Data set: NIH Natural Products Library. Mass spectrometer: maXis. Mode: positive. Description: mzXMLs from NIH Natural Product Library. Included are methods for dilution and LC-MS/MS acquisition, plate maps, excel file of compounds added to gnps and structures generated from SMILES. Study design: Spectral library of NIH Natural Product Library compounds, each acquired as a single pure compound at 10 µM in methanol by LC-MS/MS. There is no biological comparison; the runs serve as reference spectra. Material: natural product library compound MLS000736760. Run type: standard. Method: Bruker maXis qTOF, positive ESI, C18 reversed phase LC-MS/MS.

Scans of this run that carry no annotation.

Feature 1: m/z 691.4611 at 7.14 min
|mz|INTENSITY|
|---:|---:|
|691.465|85|
|688.509|39|
|446.809|40|
|413.276|32|
|401.681|31|
|394.228|31|
|377.221|30|
|376.259|33|
|376.219|40|
|375.216|74|
|354.242|100|
|353.231|76|
|349.202|33|
|335.241|43|
|321.261|35|
|307.887|30|
|287.927|30|
|285.759|40|
|235.166|29|
|161.104|38|
|158.966|29|
|127.068|36|

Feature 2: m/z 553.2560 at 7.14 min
|mz|INTENSITY|
|---:|---:|
|553.257|100|
|551.651|8|
|551.392|10|
|550.618|12|
|524.888|9|
|499.845|8|
|419.188|11|
|385.180|9|
|353.141|9|
|315.116|7|
|314.186|9|
|313.178|8|
|299.200|7|
|263.207|11|
|256.985|10|
|244.947|8|
|224.116|10|
|188.981|7|
|184.886|7|
|154.946|9|
|148.118|7|
|140.094|9|

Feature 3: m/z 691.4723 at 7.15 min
|mz|INTENSITY|
|---:|---:|
|691.469|46|
|553.253|15|
|376.218|45|
|375.216|100|
|354.229|23|
|353.230|78|
|346.308|14|
|336.226|14|
|315.112|16|
|275.159|18|
|265.186|14|
|229.086|16|
|217.157|15|
|215.123|15|
|193.163|16|
|161.136|19|
|150.106|20|
|133.104|31|
|124.943|18|
|122.852|15|
|121.104|16|
|99.087|15|

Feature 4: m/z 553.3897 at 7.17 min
|mz|INTENSITY|
|---:|---:|
|553.384|19|
|551.642|25|
|551.368|22|
|478.905|22|
|471.309|18|
|462.719|18|
|420.194|23|
|419.093|19|
|387.816|16|
|328.038|21|
|325.290|23|
|314.201|16|
|313.181|100|
|307.069|18|
|298.343|16|
|262.144|17|
|254.168|19|
|195.098|16|
|194.976|16|
|184.983|20|
|129.985|17|
|107.967|16|

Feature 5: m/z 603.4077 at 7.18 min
|mz|INTENSITY|
|---:|---:|
|603.407|100|
|599.888|21|
|581.732|11|
|581.382|14|
|520.582|12|
|503.267|12|
|494.797|12|
|396.784|13|
|378.149|15|
|368.825|16|
|361.174|13|
|335.189|15|
|334.821|13|
|265.963|15|
|236.098|12|
|229.233|13|
|183.122|16|
|156.942|14|
|134.086|14|
|128.955|13|
|122.090|12|
|120.986|18|

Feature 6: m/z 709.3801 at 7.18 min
|mz|INTENSITY|
|---:|---:|
|707.502|100|
|707.459|48|
|706.499|37|
|659.766|36|
|542.320|31|
|503.200|40|
|421.263|31|
|405.326|33|
|401.819|39|
|396.891|30|
|358.151|34|
|351.146|30|
|314.910|37|
|306.905|31|
|258.173|31|
|255.051|31|
|253.214|38|
|241.925|38|
|237.068|33|
|216.128|34|
|211.096|33|
|158.958|39|

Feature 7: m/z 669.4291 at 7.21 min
|mz|INTENSITY|
|---:|---:|
|669.427|42|
|667.328|33|
|597.331|34|
|413.695|35|
|376.235|35|
|356.255|34|
|354.233|40|
|352.041|37|
|339.206|33|
|318.207|46|
|312.297|39|
|311.301|100|
|311.277|31|
|306.166|30|
|294.877|33|
|283.264|92|
|229.812|31|
|215.023|36|
|186.040|34|
|165.821|33|
|157.963|33|
|127.072|39|

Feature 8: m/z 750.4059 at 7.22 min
|mz|INTENSITY|
|---:|---:|
|713.391|6|
|712.387|25|
|711.381|42|
|710.387|44|
|709.382|100|
|696.354|9|
|695.354|15|
|694.356|17|
|693.354|35|
|677.332|5|
|655.322|5|
|653.314|11|
|632.426|4|
|505.190|7|
|491.199|5|
|489.207|5|
|489.167|4|
|487.177|4|
|447.152|7|
|441.292|6|
|333.069|4|
|331.139|4|

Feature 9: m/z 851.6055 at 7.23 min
|mz|INTENSITY|
|---:|---:|
|851.610|100|
|808.015|28|
|777.115|28|
|768.533|30|
|733.066|37|
|704.572|28|
|679.752|46|
|649.227|28|
|552.132|26|
|537.374|26|
|513.356|39|
|443.164|27|
|388.856|26|
|379.730|28|
|367.188|28|
|366.841|31|
|316.046|43|
|313.187|66|
|313.123|30|
|304.974|33|
|226.954|53|
|184.890|38|

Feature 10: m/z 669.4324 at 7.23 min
|mz|INTENSITY|
|---:|---:|
|631.334|62|
|560.328|52|
|441.235|51|
|413.247|52|
|377.238|63|
|370.280|56|
|356.249|62|
|335.216|48|
|328.789|66|
|312.297|48|
|311.299|100|
|311.133|52|
|300.148|60|
|283.263|92|
|265.961|53|
|244.851|49|
|243.943|60|
|223.098|56|
|197.925|75|
|195.190|73|
|129.986|55|
|128.068|59|

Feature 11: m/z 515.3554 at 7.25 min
|mz|INTENSITY|
|---:|---:|
|515.354|100|
|513.373|19|
|497.342|17|
|452.294|24|
|443.323|19|
|429.247|15|
|420.949|17|
|402.837|33|
|387.918|19|
|372.308|34|
|372.147|16|
|344.830|17|
|284.267|17|
|276.141|20|
|269.870|17|
|248.176|13|
|237.102|25|
|184.883|18|
|163.146|16|
|139.085|17|
|135.081|27|
|133.028|22|

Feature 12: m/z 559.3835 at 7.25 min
|mz|INTENSITY|
|---:|---:|
|557.454|72|
|557.404|70|
|556.817|41|
|556.354|81|
|432.856|9|
|428.913|20|
|376.328|22|
|371.191|46|
|339.272|56|
|309.081|35|
|294.867|61|
|282.280|61|
|266.880|43|
|231.908|52|
|227.210|91|
|225.049|50|
|210.183|100|
|199.161|85|
|184.885|78|
|173.114|81|
|163.937|26|

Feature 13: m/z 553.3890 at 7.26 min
|mz|INTENSITY|
|---:|---:|
|553.393|17|
|551.370|17|
|550.625|21|
|507.985|16|
|507.088|21|
|472.307|15|
|431.303|16|
|409.186|17|
|372.388|18|
|328.832|15|
|315.174|17|
|314.188|27|
|313.180|100|
|305.735|15|
|301.839|17|
|263.197|28|
|244.135|18|
|182.893|14|
|170.056|14|
|129.988|19|
|128.957|16|
|95.009|19|

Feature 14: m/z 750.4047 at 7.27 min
|mz|INTENSITY|
|---:|---:|
|713.385|6|
|712.382|21|
|711.377|40|
|710.385|34|
|709.381|100|
|696.371|3|
|695.351|6|
|694.351|14|
|693.345|14|
|654.324|4|
|653.321|4|
|487.181|3|
|449.139|3|
|387.266|3|
|369.192|4|

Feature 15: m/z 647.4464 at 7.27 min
|mz|INTENSITY|
|---:|---:|
|647.446|39|
|590.372|19|
|581.344|21|
|577.363|18|
|560.844|21|
|442.309|18|
|440.837|20|
|431.187|23|
|407.163|19|
|403.317|23|
|337.239|28|
|336.221|21|
|335.219|100|
|313.094|20|
|308.962|21|
|302.140|19|
|235.062|21|
|203.048|21|
|202.864|20|
|158.957|35|
|122.909|27|
|107.967|21|

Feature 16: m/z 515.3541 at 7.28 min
|mz|INTENSITY|
|---:|---:|
|515.356|100|
|513.811|22|
|513.323|25|
|498.857|36|
|474.174|43|
|469.332|38|
|447.325|35|
|445.341|28|
|403.185|28|
|371.176|22|
|363.797|23|
|330.795|32|
|297.093|26|
|289.790|26|
|275.797|30|
|252.866|24|
|244.044|28|
|236.159|28|
|185.888|40|
|175.951|34|
|158.968|34|
|144.026|27|

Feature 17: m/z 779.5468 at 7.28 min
|mz|INTENSITY|
|---:|---:|
|779.549|100|
|744.945|20|
|650.708|25|
|554.284|17|
|542.752|24|
|473.078|16|
|469.871|23|
|464.657|17|
|464.185|16|
|425.510|17|
|417.876|17|
|400.815|20|
|375.213|19|
|362.928|22|
|347.118|19|
|341.854|20|
|319.928|16|
|312.946|17|
|303.952|22|
|256.251|21|
|216.918|22|
|190.184|25|

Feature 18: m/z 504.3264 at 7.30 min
|mz|INTENSITY|
|---:|---:|
|504.326|100|
|502.390|49|
|501.530|63|
|501.377|88|
|491.229|72|
|428.346|57|
|401.346|55|
|393.206|76|
|371.158|52|
|369.064|51|
|339.119|52|
|336.182|76|
|333.197|66|
|303.141|67|
|254.138|96|
|236.135|58|
|234.108|58|
|185.891|66|
|184.886|54|
|178.089|79|
|163.111|45|
|107.963|66|

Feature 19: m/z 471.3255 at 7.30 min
|mz|INTENSITY|
|---:|---:|
|471.327|100|
|469.381|15|
|438.085|14|
|434.443|12|
|418.826|20|
|401.083|19|
|393.178|17|
|385.325|12|
|345.120|16|
|313.370|10|
|252.001|16|
|211.869|17|
|208.074|8|
|195.102|19|
|185.902|22|
|184.881|20|
|172.116|16|
|164.918|19|
|158.001|5|
|133.063|26|
|129.988|16|
|115.969|26|

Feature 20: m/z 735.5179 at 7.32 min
|mz|INTENSITY|
|---:|---:|
|733.550|37|
|649.436|35|
|619.850|38|
|600.460|32|
|429.734|37|
|428.164|32|
|423.212|100|
|401.244|57|
|324.047|32|
|298.715|47|
|275.170|38|
|253.193|39|
|242.930|32|
|226.959|39|
|211.099|41|
|207.096|36|
|191.077|37|
|167.075|38|
|158.963|45|
|137.064|36|
|135.114|37|
|131.043|39|

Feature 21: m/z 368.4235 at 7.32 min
|mz|INTENSITY|
|---:|---:|
|368.429|100|
|349.757|26|
|336.149|19|
|324.337|21|
|269.262|4|
|268.271|23|
|256.004|28|
|254.801|21|
|207.101|3|
|185.886|12|
|184.886|16|
|152.076|28|
|133.964|7|
|132.987|19|
|121.870|24|
|97.106|19|

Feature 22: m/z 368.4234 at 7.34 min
|mz|INTENSITY|
|---:|---:|
|368.426|100|
|312.246|23|
|299.070|19|
|273.140|21|
|217.122|23|
|186.891|18|
|153.062|26|
|151.843|6|
|109.103|28|
|103.051|18|

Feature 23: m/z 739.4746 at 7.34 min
|mz|INTENSITY|
|---:|---:|
|737.506|85|
|735.504|46|
|675.451|35|
|563.337|36|
|536.875|33|
|518.092|46|
|479.324|47|
|423.209|100|
|401.232|33|
|317.895|42|
|313.182|33|
|283.074|36|
|227.168|37|
|199.153|45|
|185.885|40|
|173.135|37|
|158.953|33|
|133.104|34|
|131.047|81|
|129.992|40|
|113.110|38|
|95.084|33|

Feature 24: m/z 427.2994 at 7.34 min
|mz|INTENSITY|
|---:|---:|
|425.269|20|
|343.173|30|
|321.172|48|
|311.289|100|
|310.725|44|
|256.966|21|
|224.819|5|
|144.986|52|

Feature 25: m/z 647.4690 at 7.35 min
|mz|INTENSITY|
|---:|---:|
|647.471|100|
|636.334|10|
|605.400|11|
|605.356|10|
|589.386|11|
|578.373|11|
|551.607|11|
|508.151|10|
|465.112|11|
|459.177|11|
|378.811|11|
|363.805|10|
|347.176|10|
|346.792|13|
|294.932|10|
|242.845|10|
|225.076|12|
|197.010|11|
|184.887|16|
|161.136|10|
|147.116|18|
|139.056|12|

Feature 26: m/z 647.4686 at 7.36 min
|mz|INTENSITY|
|---:|---:|
|647.467|100|
|645.217|9|
|644.398|9|
|628.477|9|
|624.079|10|
|604.676|9|
|598.404|11|
|562.395|9|
|561.396|11|
|414.875|10|
|388.864|10|
|323.878|9|
|317.250|11|
|310.284|9|
|291.111|12|
|290.988|9|
|259.166|8|
|244.123|9|
|198.870|9|
|189.167|10|
|184.891|8|
|132.989|9|

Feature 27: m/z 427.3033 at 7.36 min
|mz|INTENSITY|
|---:|---:|
|427.306|100|
|387.774|21|
|321.072|18|
|317.981|19|
|312.880|18|
|312.296|31|
|311.295|39|
|309.292|24|
|298.770|30|
|296.206|34|
|269.086|25|
|263.074|18|
|260.713|34|
|162.938|26|
|160.985|23|
|158.967|26|
|107.115|26|

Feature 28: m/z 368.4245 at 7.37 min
|mz|INTENSITY|
|---:|---:|
|368.425|100|
|364.823|15|
|324.318|29|
|324.158|15|
|285.026|14|
|282.285|19|
|248.998|16|
|184.898|17|
|179.134|32|
|167.010|20|
|165.094|14|
|155.060|29|
|111.108|20|
|105.069|15|

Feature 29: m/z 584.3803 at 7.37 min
|mz|INTENSITY|
|---:|---:|
|584.381|100|
|582.344|17|
|549.604|19|
|517.260|18|
|517.092|21|
|515.320|17|
|478.279|21|
|395.201|18|
|371.165|18|
|331.016|17|
|317.172|19|
|306.181|18|
|305.955|17|
|277.130|23|
|276.131|41|
|261.097|47|
|242.843|23|
|233.865|22|
|204.779|25|
|198.146|21|
|180.982|17|
|129.990|19|

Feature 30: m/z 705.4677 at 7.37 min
|mz|INTENSITY|
|---:|---:|
|670.378|55|
|663.490|78|
|562.893|85|
|554.801|60|
|546.334|78|
|508.076|62|
|471.159|70|
|453.286|60|
|447.840|62|
|431.006|67|
|415.776|72|
|411.303|92|
|379.207|100|
|347.263|72|
|305.089|72|
|284.794|58|
|275.312|55|
|249.162|65|
|226.938|75|
|173.075|82|
|163.905|65|
|158.970|82|

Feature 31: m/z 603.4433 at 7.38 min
|mz|INTENSITY|
|---:|---:|
|603.445|100|
|542.346|11|
|531.911|8|
|523.498|7|
|499.343|7|
|490.236|8|
|482.321|7|
|431.250|8|
|351.990|7|
|332.898|7|
|309.145|6|
|292.157|9|
|246.152|6|
|204.128|7|
|201.147|7|
|195.001|8|
|184.886|10|
|183.107|6|
|143.090|6|
|128.958|6|
|109.103|6|
|107.975|6|

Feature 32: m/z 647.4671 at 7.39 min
|mz|INTENSITY|
|---:|---:|
|647.464|100|
|628.951|30|
|602.828|30|
|582.896|36|
|561.426|41|
|546.231|37|
|442.293|35|
|367.146|29|
|344.809|31|
|341.182|36|
|307.199|30|
|292.116|48|
|291.820|41|
|291.107|42|
|278.219|32|
|278.143|30|
|262.870|28|
|249.133|30|
|184.886|31|
|174.937|37|
|164.065|35|
|158.963|34|

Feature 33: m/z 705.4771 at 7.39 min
|mz|INTENSITY|
|---:|---:|
|705.485|100|
|703.511|20|
|703.454|21|
|678.492|22|
|674.294|24|
|673.426|19|
|671.434|19|
|670.872|25|
|502.390|20|
|465.224|19|
|452.240|20|
|401.809|18|
|378.823|18|
|368.008|23|
|337.164|22|
|256.023|24|
|252.943|25|
|223.137|37|
|217.075|24|
|215.132|34|
|184.840|26|
|158.966|23|

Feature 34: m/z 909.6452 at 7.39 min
|mz|INTENSITY|
|---:|---:|
|909.649|100|
|893.822|10|
|876.944|11|
|748.047|12|
|600.831|10|
|554.409|10|
|554.257|10|
|543.713|12|
|472.244|10|
|421.874|11|
|401.230|10|
|400.258|12|
|376.804|10|
|326.311|12|
|323.116|11|
|289.916|12|
|226.965|16|
|180.996|13|
|158.968|13|
|115.113|10|
|107.967|10|
|95.102|15|

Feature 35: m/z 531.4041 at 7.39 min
|mz|INTENSITY|
|---:|---:|
|531.398|99|
|529.356|58|
|487.319|59|
|482.362|68|
|414.247|58|
|345.208|73|
|329.031|58|
|277.237|59|
|254.214|89|
|225.074|55|
|210.065|71|
|205.050|70|
|200.087|71|
|190.069|56|
|181.076|85|
|177.113|61|
|177.094|62|
|141.142|76|
|136.076|50|
|133.985|64|
|133.028|76|
|105.011|100|

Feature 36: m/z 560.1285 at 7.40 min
|mz|INTENSITY|
|---:|---:|
|558.435|85|
|541.367|43|
|519.281|36|
|517.323|38|
|436.677|51|
|428.374|35|
|423.912|36|
|422.945|33|
|401.306|46|
|399.283|48|
|386.478|38|
|375.202|60|
|367.791|46|
|347.260|34|
|334.032|33|
|314.085|44|
|287.248|43|
|270.973|42|
|222.887|38|
|207.878|37|
|184.890|100|
|175.050|46|

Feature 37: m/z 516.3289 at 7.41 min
|mz|INTENSITY|
|---:|---:|
|456.310|54|
|404.209|45|
|345.194|44|
|344.188|59|
|322.211|45|
|317.179|46|
|269.145|39|
|266.139|79|
|261.105|46|
|250.187|45|
|248.132|100|
|245.914|45|
|203.124|96|
|202.121|76|
|184.886|39|
|175.110|66|
|174.130|39|
|161.096|44|
|158.968|50|
|147.120|39|
|134.077|55|
|119.045|53|

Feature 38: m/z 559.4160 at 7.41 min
|mz|INTENSITY|
|---:|---:|
|559.416|100|
|557.354|8|
|527.321|9|
|525.896|8|
|503.818|8|
|457.857|9|
|397.659|9|
|386.732|9|
|364.109|7|
|358.310|8|
|325.094|8|
|301.204|9|
|280.138|10|
|229.831|8|
|218.914|8|
|175.169|9|
|175.129|9|
|158.958|7|
|149.096|9|
|134.825|9|
|133.083|11|
|129.988|9|

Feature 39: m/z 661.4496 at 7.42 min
|mz|INTENSITY|
|---:|---:|
|661.451|100|
|628.422|19|
|597.557|20|
|592.474|23|
|496.266|21|
|495.280|22|
|477.179|20|
|422.475|24|
|413.822|19|
|413.195|26|
|410.267|25|
|401.314|20|
|370.820|21|
|369.251|22|
|333.160|23|
|301.223|28|
|298.987|19|
|252.872|19|
|251.075|25|
|184.888|24|
|158.956|19|
|129.995|18|

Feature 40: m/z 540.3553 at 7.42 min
|mz|INTENSITY|
|---:|---:|
|540.359|100|
|537.386|46|
|513.965|28|
|495.410|51|
|465.289|31|
|464.319|29|
|463.299|30|
|409.179|49|
|408.246|51|
|406.237|33|
|390.000|32|
|340.300|36|
|307.084|37|
|284.281|43|
|279.226|39|
|184.880|31|
|163.935|36|
|158.994|38|
|156.947|34|
|133.083|37|
|132.089|38|
|107.967|33|

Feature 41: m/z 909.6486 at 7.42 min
|mz|INTENSITY|
|---:|---:|
|909.643|100|
|905.571|27|
|759.818|25|
|569.519|22|
|561.299|19|
|553.255|25|
|533.735|23|
|518.338|31|
|437.185|23|
|432.888|32|
|418.923|19|
|397.226|27|
|381.354|22|
|371.158|24|
|335.876|24|
|320.873|19|
|284.821|23|
|266.260|19|
|248.264|25|
|226.952|24|
|221.179|21|
|184.886|20|

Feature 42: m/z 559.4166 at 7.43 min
|mz|INTENSITY|
|---:|---:|
|559.416|100|
|553.203|7|
|552.309|8|
|545.194|8|
|532.351|9|
|515.365|6|
|482.410|8|
|473.349|10|
|442.486|8|
|393.221|7|
|305.214|8|
|301.205|15|
|282.296|8|
|216.899|7|
|209.924|8|
|209.834|7|
|200.129|7|
|184.905|7|
|174.127|7|
|135.005|7|
|117.090|7|
|108.081|7|

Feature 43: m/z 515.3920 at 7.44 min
|mz|INTENSITY|
|---:|---:|
|515.394|100|
|513.401|7|
|456.305|13|
|431.262|7|
|351.214|7|
|344.214|10|
|306.707|7|
|283.251|8|
|266.146|9|
|250.130|8|
|249.136|7|
|248.130|8|
|230.124|10|
|220.980|7|
|202.122|12|
|193.127|6|
|174.135|6|
|172.105|7|
|165.094|8|
|158.096|7|
|156.997|8|
|109.066|7|

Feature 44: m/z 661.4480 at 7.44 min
|mz|INTENSITY|
|---:|---:|
|661.452|100|
|513.311|19|
|505.338|20|
|485.747|34|
|469.268|20|
|463.226|20|
|459.314|19|
|419.253|24|
|415.212|20|
|383.128|23|
|322.247|26|
|318.139|21|
|300.268|20|
|282.130|22|
|274.114|22|
|251.091|27|
|229.150|22|
|226.961|18|
|192.072|18|
|153.089|20|
|151.042|22|
|117.086|18|

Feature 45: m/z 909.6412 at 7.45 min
|mz|INTENSITY|
|---:|---:|
|907.411|79|
|831.492|84|
|829.513|66|
|781.860|79|
|708.380|77|
|554.144|93|
|547.250|88|
|529.343|75|
|518.346|73|
|498.129|68|
|449.142|64|
|428.217|75|
|420.313|100|
|419.179|75|
|408.285|73|
|369.220|82|
|365.051|64|
|358.076|64|
|301.218|70|
|288.170|86|
|255.233|64|
|252.879|98|

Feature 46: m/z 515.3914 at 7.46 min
|mz|INTENSITY|
|---:|---:|
|515.391|100|
|513.330|8|
|440.265|7|
|391.151|6|
|390.313|7|
|371.793|9|
|356.981|9|
|355.125|6|
|352.135|9|
|348.135|6|
|344.188|10|
|313.816|7|
|281.108|9|
|273.093|8|
|262.022|9|
|257.230|8|
|248.129|9|
|187.176|7|
|173.151|6|
|156.942|7|
|103.075|6|
|95.036|7|

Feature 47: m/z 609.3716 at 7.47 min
|mz|INTENSITY|
|---:|---:|
|607.373|37|
|606.879|35|
|606.427|33|
|606.388|52|
|572.966|41|
|418.307|38|
|401.975|40|
|375.211|100|
|353.232|50|
|338.155|39|
|311.297|35|
|283.254|34|
|266.171|39|
|239.093|33|
|235.169|33|
|227.171|33|
|224.876|33|
|217.157|33|
|184.892|36|
|183.128|33|
|147.093|32|
|110.064|34|

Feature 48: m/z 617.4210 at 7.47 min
|mz|INTENSITY|
|---:|---:|
|617.424|100|
|615.150|15|
|615.105|16|
|607.272|23|
|588.371|21|
|577.320|26|
|505.288|25|
|503.375|23|
|477.195|20|
|464.026|16|
|402.857|21|
|396.749|15|
|369.257|23|
|353.241|23|
|340.369|16|
|336.754|22|
|315.157|17|
|261.127|16|
|247.067|24|
|227.144|20|
|225.148|17|
|212.092|18|

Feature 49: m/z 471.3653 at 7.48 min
|mz|INTENSITY|
|---:|---:|
|471.363|100|
|469.320|11|
|430.271|9|
|404.982|11|
|403.926|10|
|374.177|10|
|362.175|7|
|325.251|10|
|311.210|8|
|301.982|5|
|293.209|8|
|286.049|10|
|239.733|11|
|204.973|6|
|196.204|12|
|172.119|21|
|163.910|8|
|156.038|8|
|151.091|5|
|123.840|11|
|118.053|8|
|116.057|9|

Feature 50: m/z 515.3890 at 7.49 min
|mz|INTENSITY|
|---:|---:|
|515.395|100|
|513.431|20|
|513.248|23|
|483.841|29|
|469.346|21|
|429.318|19|
|428.180|21|
|426.193|23|
|420.868|17|
|418.748|31|
|417.987|21|
|414.340|37|
|393.904|15|
|363.794|17|
|344.185|22|
|294.075|26|
|230.157|26|
|186.883|22|
|185.151|27|
|184.887|32|
|176.933|24|
|158.963|34|

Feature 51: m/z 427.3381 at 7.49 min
|mz|INTENSITY|
|---:|---:|
|427.342|100|
|424.485|12|
|424.301|10|
|406.943|17|
|393.201|15|
|382.186|11|
|345.223|6|
|345.193|9|
|332.223|19|
|329.078|11|
|311.288|16|
|310.301|13|
|283.265|20|
|272.811|11|
|257.323|6|
|251.097|17|

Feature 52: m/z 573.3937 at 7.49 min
|mz|INTENSITY|
|---:|---:|
|573.401|100|
|551.365|43|
|546.231|25|
|540.363|32|
|532.871|35|
|527.833|30|
|527.385|23|
|488.365|27|
|471.141|23|
|465.022|26|
|461.287|26|
|460.851|28|
|383.194|27|
|375.341|31|
|359.151|28|
|341.741|25|
|295.312|31|
|285.833|22|
|280.911|23|
|252.879|21|
|241.963|25|
|176.057|23|

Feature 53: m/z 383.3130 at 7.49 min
|mz|INTENSITY|
|---:|---:|
|383.313|100|
|341.787|5|
|135.116|35|

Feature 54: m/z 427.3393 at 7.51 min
|mz|INTENSITY|
|---:|---:|
|427.339|100|
|410.440|11|
|407.361|8|
|367.127|16|
|356.692|12|
|341.800|10|
|340.197|11|
|311.283|10|
|309.271|10|
|285.171|9|
|271.855|12|
|259.083|8|
|249.919|12|
|243.213|8|
|236.781|9|
|229.904|13|
|187.992|8|
|182.052|11|
|144.864|10|
|111.041|10|
|109.097|18|
|107.968|12|

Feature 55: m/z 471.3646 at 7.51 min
|mz|INTENSITY|
|---:|---:|
|471.364|100|
|469.411|18|
|468.066|13|
|420.162|10|
|416.759|15|
|414.328|8|
|377.334|16|
|357.685|8|
|339.713|18|
|338.727|6|
|314.233|17|
|291.919|11|
|287.029|16|
|286.018|14|
|265.260|17|
|243.949|10|
|205.937|8|
|184.891|18|
|172.112|12|
|166.972|12|
|116.054|19|
|107.967|5|

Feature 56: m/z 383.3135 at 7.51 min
|mz|INTENSITY|
|---:|---:|
|383.318|100|
|324.326|7|
|317.846|18|
|217.908|15|
|217.110|11|
|151.978|19|
|112.876|11|

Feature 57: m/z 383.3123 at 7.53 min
|mz|INTENSITY|
|---:|---:|
|383.307|100|
|381.260|10|
|381.186|13|
|338.346|10|
|325.327|9|
|324.331|16|
|276.065|2|
|245.085|11|
|185.010|12|
|173.128|5|
|148.975|19|
|129.988|16|
|107.080|16|

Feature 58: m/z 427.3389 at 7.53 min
|mz|INTENSITY|
|---:|---:|
|427.339|100|
|424.293|12|
|411.190|17|
|355.441|6|
|342.160|18|
|332.256|17|
|311.295|24|
|296.881|15|
|294.919|14|
|258.913|13|
|255.112|14|
|244.848|21|
|207.196|20|
|195.037|13|
|194.227|15|
|185.016|21|
|184.887|20|
|167.216|21|
|137.111|14|

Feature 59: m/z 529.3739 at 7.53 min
|mz|INTENSITY|
|---:|---:|
|529.375|100|
|527.317|19|
|522.438|11|
|496.558|23|
|491.298|14|
|487.868|19|
|484.366|18|
|483.372|14|
|482.388|14|
|478.140|11|
|476.318|12|
|449.919|11|
|437.476|17|
|421.260|20|
|403.802|13|
|370.257|13|
|283.271|21|
|253.880|12|
|205.969|17|
|199.106|19|
|145.135|18|
|128.951|17|

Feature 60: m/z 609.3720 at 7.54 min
|mz|INTENSITY|
|---:|---:|
|609.379|100|
|606.406|64|
|586.356|37|
|419.008|72|
|401.992|40|
|378.831|37|
|375.212|44|
|355.072|56|
|354.279|51|
|344.983|73|
|312.320|48|
|299.064|57|
|283.265|40|
|281.035|38|
|267.000|66|
|250.185|38|
|239.098|52|
|167.049|41|
|147.059|36|
|127.079|38|
|125.112|50|
|110.074|38|

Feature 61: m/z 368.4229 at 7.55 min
|mz|INTENSITY|
|---:|---:|
|368.426|100|
|324.982|10|
|324.340|10|
|313.352|8|
|313.327|10|
|302.996|7|
|293.161|10|
|288.153|6|
|284.294|8|
|256.265|9|
|184.891|5|
|182.125|6|
|113.993|9|

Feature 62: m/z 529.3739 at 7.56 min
|mz|INTENSITY|
|---:|---:|
|529.372|100|
|527.323|43|
|527.280|30|
|526.284|23|
|497.148|26|
|485.269|25|
|483.364|26|
|482.394|25|
|482.353|25|
|441.289|26|
|342.252|28|
|296.881|28|
|269.923|33|
|252.984|44|
|238.112|28|
|233.217|27|
|226.959|38|
|212.164|29|
|184.886|32|
|131.082|26|
|128.948|29|
|104.877|33|

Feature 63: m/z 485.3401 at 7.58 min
|mz|INTENSITY|
|---:|---:|
|485.345|100|
|483.322|14|
|481.749|5|
|398.237|11|
|223.023|16|
|211.929|10|
|200.859|17|
|188.101|21|
|172.115|14|
|158.966|13|
